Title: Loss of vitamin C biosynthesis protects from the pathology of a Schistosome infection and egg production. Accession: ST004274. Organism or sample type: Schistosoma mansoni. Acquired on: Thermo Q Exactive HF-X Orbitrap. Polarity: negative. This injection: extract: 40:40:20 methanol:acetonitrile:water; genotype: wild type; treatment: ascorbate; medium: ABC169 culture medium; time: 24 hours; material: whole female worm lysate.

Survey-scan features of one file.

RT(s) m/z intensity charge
484 182.049 2.7e5 -
484 296.087 2.5e5 -
484 364.060 2.4e5 -
484 253.002 2.4e5 -
484 362.094 2.3e5 -
484 185.118 2.3e5 -
484 379.092 2.2e5 -
484 181.061 2.1e5 -
484 182.059 2.1e5 -
484 293.038 1.5e5 -
484 243.028 1.5e5 -
484 256.094 1.3e5 -
484 207.041 1.2e5 -
484 179.034 1.2e5 -
484 144.067 1.1e5 -
485 180.999 1.2e6 -
485 275.108 6.6e5 -
485 348.060 3.5e5 -
485 122.985 2.0e5 -
485 131.083 1.9e5 -
485 244.059 1.8e5 -
485 346.173 1.7e5 -
485 137.940 1.3e5 -
485 369.083 1.2e5 -
485 529.122 1.1e5 -
486 121.031 5.9e5 -
486 277.033 3.3e5 -
486 271.013 1.9e5 -
486 119.032 1.1e5 -
487 347.053 5.3e5 -
487 693.119 2.7e5 -
487 181.052 2.3e5 -
487 281.249 2.1e5 -
487 216.051 1.9e5 -
487 368.038 1.7e5 -
487 522.088 1.6e5 -
487 378.089 1.5e5 -
487 808.119 1.3e5 -
487 181.027 1.2e5 -
487 154.013 1.0e5 -
488 110.985 2.6e6 -
488 403.556 4.9e5 2
488 653.140 4.5e5 -
488 664.118 4.3e5 -
488 688.173 3.7e5 1
488 675.122 2.9e5 -
488 523.161 2.2e5 -
488 245.078 1.5e5 -
488 391.083 1.3e5 -
488 483.133 1.3e5 -
488 239.060 1.0e5 -
489 384.972 1.8e6 -
489 257.078 9.6e5 -
489 307.115 5.9e5 -
489 216.135 2.7e5 -
489 547.121 2.6e5 -
489 424.033 2.0e5 -
489 517.140 1.8e5 -
489 369.987 1.6e5 -
489 99.045 1.5e5 -
489 515.090 1.5e5 -
489 531.146 1.3e5 -
489 207.051 1.1e5 -
489 126.031 1.0e5 -
489 150.031 9.6e4 -
489 155.038 9.4e4 -
489 76.521 9.4e4 -
491 272.089 2.6e6 1
491 328.059 2.3e6 1
491 161.046 2.0e6 1
491 377.086 8.4e5 -
491 344.033 7.8e5 -
491 453.102 6.5e5 -
491 288.066 4.1e5 -
491 307.075 3.9e5 -
491 146.014 3.3e5 -
491 367.990 3.2e5 -
491 146.041 3.0e5 -
491 379.083 3.0e5 -
491 474.146 2.8e5 -
491 254.078 2.8e5 -
491 228.099 2.5e5 -
491 240.970 2.0e5 -
491 210.088 1.8e5 -
491 423.030 1.7e5 -
491 76.520 1.4e5 -
491 143.046 1.4e5 -
491 437.097 1.1e5 -
491 193.035 1.1e5 -
491 160.008 1.0e5 -
491 301.966 1.0e5 -
491 136.048 9.9e4 -
491 350.041 9.7e4 -
492 635.143 2.4e5 -
493 255.238 3.4e5 -
493 657.125 1.4e5 -
494 488.162 1.9e6 1
494 315.081 1.1e6 1
494 304.115 7.3e5 -
494 88.042 6.9e5 -
